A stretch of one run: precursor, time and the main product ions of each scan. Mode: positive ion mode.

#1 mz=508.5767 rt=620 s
508.5717(1.00)
482.4147(0.10)
316.0225(0.11)
312.3230(0.12)
298.1083(0.11)
284.2910(0.15)
282.3111(0.10)
277.1211(0.12)
259.2662(0.12)
243.0398(0.10)
232.9532(0.11)
215.1877(0.12)
190.0110(0.14)
189.2403(0.10)
184.8794(0.10)
176.0544(0.27)
163.8858(0.13)
149.1114(0.12)
140.9053(0.10)
133.0734(0.11)
83.0677(0.12)
64.9263(0.14)

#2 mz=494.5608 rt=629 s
494.5614(1.00)
492.5266(0.09)
365.1592(0.08)
337.1585(0.11)
325.1162(0.09)
271.0356(0.08)
260.9622(0.09)
254.2743(0.09)
253.0314(0.08)
252.8701(0.08)
242.8400(0.08)
212.1016(0.09)
195.9554(0.08)
194.0094(0.08)
184.8845(0.08)
179.0515(0.08)
168.9870(0.09)
167.0388(0.08)
162.9834(0.08)
162.1368(0.08)
156.9762(0.09)
103.9906(0.08)

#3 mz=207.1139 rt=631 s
176.1138(0.15)
160.0880(0.12)
158.0795(0.11)
152.0318(0.13)
150.0819(0.16)
150.0532(1.00)
149.0526(0.13)
148.0816(0.10)
147.0793(0.13)
136.0760(0.11)
135.0788(0.09)
133.0576(0.17)
132.0687(0.11)
124.0665(0.18)
123.0684(0.12)
119.0492(0.12)
109.0217(0.15)
108.0255(0.10)
107.0420(0.14)
83.0398(0.12)
72.9486(0.12)
64.8896(0.14)

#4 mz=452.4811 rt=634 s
452.4774(1.00)
287.1519(0.10)
242.1421(0.11)
239.1568(0.17)
238.0482(0.10)
229.2213(0.11)
229.0346(0.12)
228.9082(0.11)
228.2212(0.10)
227.2389(0.12)
216.1280(0.12)
200.1890(0.12)
195.9613(0.10)
185.1171(0.11)
184.8905(0.10)
184.2013(0.10)
179.9574(0.10)
162.0383(0.10)
150.9967(0.12)
146.9876(0.13)
116.0893(0.13)
102.0695(0.10)

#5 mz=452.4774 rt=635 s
452.4830(1.00)
347.1794(0.08)
343.1684(0.07)
312.3195(0.07)
284.2923(0.11)
264.9697(0.07)
256.9509(0.07)
229.2302(0.11)
228.2200(0.10)
184.8755(0.07)
182.1403(0.08)
172.1550(0.07)
162.9862(0.07)
147.0383(0.08)
144.1237(0.07)
137.1221(0.08)
126.9688(0.11)
103.9887(0.10)
90.9576(0.07)
86.0424(0.08)
80.9288(0.08)
48.8989(0.08)

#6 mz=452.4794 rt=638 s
452.4759(1.00)
450.9111(0.04)
450.2148(0.04)
413.1818(0.04)
295.1603(0.04)
280.9932(0.04)
256.2551(0.16)
242.2782(0.04)
238.9629(0.04)
229.2222(0.04)
228.2211(0.11)
226.9391(0.05)
215.1148(0.04)
201.1960(0.06)
184.8763(0.04)
182.0623(0.04)
168.0219(0.05)
157.0087(0.05)
151.0697(0.04)
134.9887(0.04)
107.0336(0.05)
88.0600(0.05)

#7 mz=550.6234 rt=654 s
550.6243(1.00)
548.3483(0.13)
547.4679(0.18)
494.5636(0.14)
433.2483(0.13)
310.9225(0.12)
298.9808(0.18)
282.0674(0.12)
272.1136(0.14)
268.1177(0.13)
225.0325(0.12)
198.8577(0.12)
190.0096(0.14)
176.0556(0.17)
162.0382(0.12)
158.9485(0.14)
154.9921(0.13)
146.9947(0.30)
137.1173(0.12)
134.0937(0.13)
123.1005(0.15)
105.9605(0.12)

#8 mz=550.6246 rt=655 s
550.6240(1.00)
548.4902(0.28)
547.4410(0.14)
547.3852(0.14)
494.5706(0.23)
494.5634(0.20)
423.8417(0.16)
394.3535(0.20)
316.7657(0.13)
311.3018(0.15)
288.0423(0.13)
282.2816(0.18)
281.2471(0.15)
269.9410(0.14)
254.2718(0.13)
218.9106(0.23)
216.9122(0.15)
177.1012(0.14)
176.0539(0.26)
158.9506(0.19)
107.0688(0.14)
106.9310(0.14)

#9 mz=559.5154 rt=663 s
559.5121(1.00)
556.2670(0.06)
367.2109(0.07)
356.0215(0.06)
317.8669(0.07)
309.2750(0.07)
288.0962(0.06)
273.0856(0.07)
253.9263(0.08)
238.9879(0.06)
226.9456(0.11)
216.9101(0.09)
212.0529(0.06)
212.0297(0.08)
196.8446(0.08)
190.0319(0.06)
162.9874(0.06)
158.9588(0.07)
146.9998(0.06)
114.9674(0.08)
107.9511(0.07)
107.0503(0.06)

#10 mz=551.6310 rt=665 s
551.6310(1.00)
537.5049(0.22)
511.4206(0.26)
495.5901(0.22)
494.5615(0.27)
428.3473(0.20)
416.9776(0.18)
366.1337(0.20)
329.0179(0.19)
328.3259(0.21)
302.0347(0.18)
297.3199(0.20)
262.9223(0.23)
258.9083(0.19)
232.0200(0.18)
218.9097(0.31)
216.9109(0.35)
169.1839(0.22)
166.0822(0.28)
158.9531(0.19)
151.9902(0.20)
123.1426(0.19)

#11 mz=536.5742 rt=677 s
536.5748(1.00)
497.2732(0.14)
493.5405(0.13)
492.5489(0.14)
299.2985(0.50)
284.2825(0.15)
283.2781(0.15)
282.3183(0.14)
282.2737(0.57)
281.2910(0.28)
264.2585(0.14)
263.1512(0.14)
226.9426(0.17)
224.9672(0.13)
220.9539(0.15)
208.9264(0.15)
203.0515(0.16)
190.8907(0.13)
176.0542(0.23)
111.0658(0.17)
90.9578(0.17)
80.9263(0.15)

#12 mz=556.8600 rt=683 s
553.6157(0.53)
433.1244(0.57)
379.3935(0.49)
333.9180(0.58)
317.8808(0.46)
313.0364(0.46)
296.2681(0.53)
295.2561(0.47)
283.8365(0.47)
281.2334(0.60)
265.1508(0.48)
246.9232(0.47)
226.9422(0.63)
225.8624(0.50)
218.9073(0.84)
216.9098(1.00)
190.0152(0.48)
176.0500(0.55)
172.9645(0.47)
158.9529(0.97)
147.9968(0.62)
90.9539(0.52)

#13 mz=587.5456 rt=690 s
587.5449(1.00)
519.1998(0.07)
459.3084(0.08)
437.1552(0.08)
377.0160(0.08)
359.1186(0.08)
325.9883(0.07)
317.1971(0.07)
291.8739(0.09)
283.2505(0.19)
267.2234(0.08)
256.1452(0.08)
252.8691(0.11)
228.9052(0.10)
226.9183(0.09)
218.9046(0.08)
217.0672(0.07)
216.9134(0.13)
194.0457(0.08)
158.9505(0.14)
125.0806(0.09)
90.9577(0.18)

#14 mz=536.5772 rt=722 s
536.5802(1.00)
534.4842(0.18)
343.1212(0.14)
300.1722(0.16)
299.2957(0.32)
298.8545(0.14)
285.1113(0.15)
283.2827(0.14)
282.2735(0.39)
274.8752(0.13)
266.8602(0.14)
256.2190(0.16)
226.9428(0.15)
216.9127(0.15)
208.0941(0.20)
206.8817(0.21)
191.0117(0.13)
184.8768(0.18)
164.0466(0.17)
107.9533(0.13)
80.9415(0.17)
80.9289(0.14)

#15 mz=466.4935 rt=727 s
466.4944(1.00)
381.1888(0.09)
368.4156(0.11)
323.0019(0.09)
284.0947(0.09)
270.2733(0.23)
256.2536(0.10)
242.2411(0.19)
237.1046(0.09)
228.2282(0.14)
216.9268(0.10)
214.2061(0.09)
176.0499(0.09)
172.9830(0.11)
158.9606(0.11)
151.0822(0.12)
102.0756(0.09)
100.0587(0.10)
95.0727(0.09)
87.9583(0.10)
82.9718(0.10)
72.9809(0.09)

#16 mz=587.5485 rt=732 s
587.5460(1.00)
585.5480(0.14)
585.4731(0.12)
585.3269(0.13)
324.8951(0.11)
312.9985(0.15)
284.7924(0.11)
269.2394(0.11)
255.0683(0.12)
233.0115(0.12)
230.9706(0.12)
220.9511(0.13)
218.9609(0.12)
216.9387(0.13)
216.9065(0.12)
208.8777(0.12)
196.8588(0.16)
158.9516(0.21)
149.9311(0.13)
147.0000(0.11)
138.8951(0.15)
90.9617(0.15)

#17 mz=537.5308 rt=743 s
535.4580(0.28)
483.5251(0.18)
467.4006(0.18)
464.5169(0.20)
340.1738(0.18)
300.3045(0.25)
299.2957(0.21)
283.2781(0.22)
282.8462(0.19)
282.2736(1.00)
281.2863(0.33)
264.8469(0.19)
251.1241(0.18)
234.9757(0.22)
226.9471(0.18)
219.9325(0.19)
216.9102(0.24)
176.0558(0.23)
170.9546(0.18)
162.9837(0.20)
160.0176(0.40)
128.9389(0.23)

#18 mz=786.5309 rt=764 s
485.1477(0.14)
469.3490(0.15)
450.9620(0.14)
368.1177(0.17)
352.8884(0.14)
322.0448(0.14)
310.9822(0.15)
308.9976(0.14)
302.8398(0.14)
226.9404(0.38)
215.1383(0.13)
184.0611(0.22)
176.1084(0.16)
126.0519(0.15)
125.0916(0.13)
125.0698(0.15)
124.0704(1.00)
121.0576(0.14)
85.0805(0.16)
71.0739(0.14)
70.9884(0.13)
46.9672(0.14)

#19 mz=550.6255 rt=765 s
550.6238(1.00)
548.4648(0.18)
509.5742(0.09)
508.5412(0.24)
387.6514(0.09)
349.1978(0.10)
337.0901(0.09)
314.3115(0.09)
296.2823(0.30)
295.0824(0.10)
264.2650(0.09)
238.9050(0.10)
226.9426(0.09)
219.0020(0.11)
218.9078(0.10)
216.9105(0.14)
203.1706(0.09)
162.0359(0.12)
137.1152(0.10)
125.0718(0.13)
103.9888(0.10)
87.9565(0.12)

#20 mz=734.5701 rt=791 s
529.3007(0.06)
520.9460(0.05)
461.8433(0.07)
400.8372(0.05)
342.7639(0.06)
341.2859(0.07)
299.1465(0.05)
294.9347(0.07)
284.1720(0.05)
260.9434(0.06)
234.9058(0.06)
233.8983(0.06)
226.9426(0.13)
216.9122(0.18)
185.0630(0.09)
184.0620(1.00)
165.1510(0.06)
158.9504(0.06)
124.9844(0.06)
119.8381(0.06)
90.9576(0.06)
86.0776(0.07)

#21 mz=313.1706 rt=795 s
283.1644(0.13)
256.1140(0.19)
241.1290(0.12)
230.1298(1.00)
228.1063(0.11)
215.1067(0.11)
213.1136(0.12)
212.1169(0.10)
210.0863(0.12)
197.9762(0.12)
196.0743(0.11)
190.0831(0.16)
189.1042(0.22)
186.0600(0.11)
176.0534(0.15)
173.0591(0.10)
172.0777(0.11)
171.0875(0.10)
148.0735(0.24)
123.0788(0.12)
122.0487(0.11)
117.0512(0.11)

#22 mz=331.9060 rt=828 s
320.8832(0.09)
319.9900(0.11)
308.8753(0.09)
306.8352(0.10)
290.8630(0.10)
267.1848(0.12)
262.9222(0.08)
260.8247(0.09)
238.8865(0.16)
228.9866(0.13)
226.9246(0.13)
224.9165(0.09)
220.8563(0.09)
202.2139(0.13)
180.0990(0.12)
176.9618(0.09)
174.8839(0.10)
149.0456(1.00)
137.9499(0.15)
105.0178(0.24)
103.0704(0.12)
75.0232(0.11)

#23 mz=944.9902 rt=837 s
944.9816(1.00)
813.7134(0.34)
805.6190(0.39)
791.9832(0.33)
776.7508(0.31)
743.7180(0.33)
731.5326(0.33)
721.9346(0.31)
721.6356(0.48)
708.9290(0.31)
650.6894(0.40)
617.5876(0.36)
603.8520(0.34)
583.2548(0.40)
565.2909(0.40)
547.6498(0.32)
529.8078(0.37)
365.1299(0.36)
313.9729(0.50)
207.0740(0.36)
175.0258(0.35)
135.9953(0.34)

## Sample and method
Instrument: maXis
Run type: blank
Method: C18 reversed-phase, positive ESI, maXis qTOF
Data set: Cross Sectional CF Sputum Samples
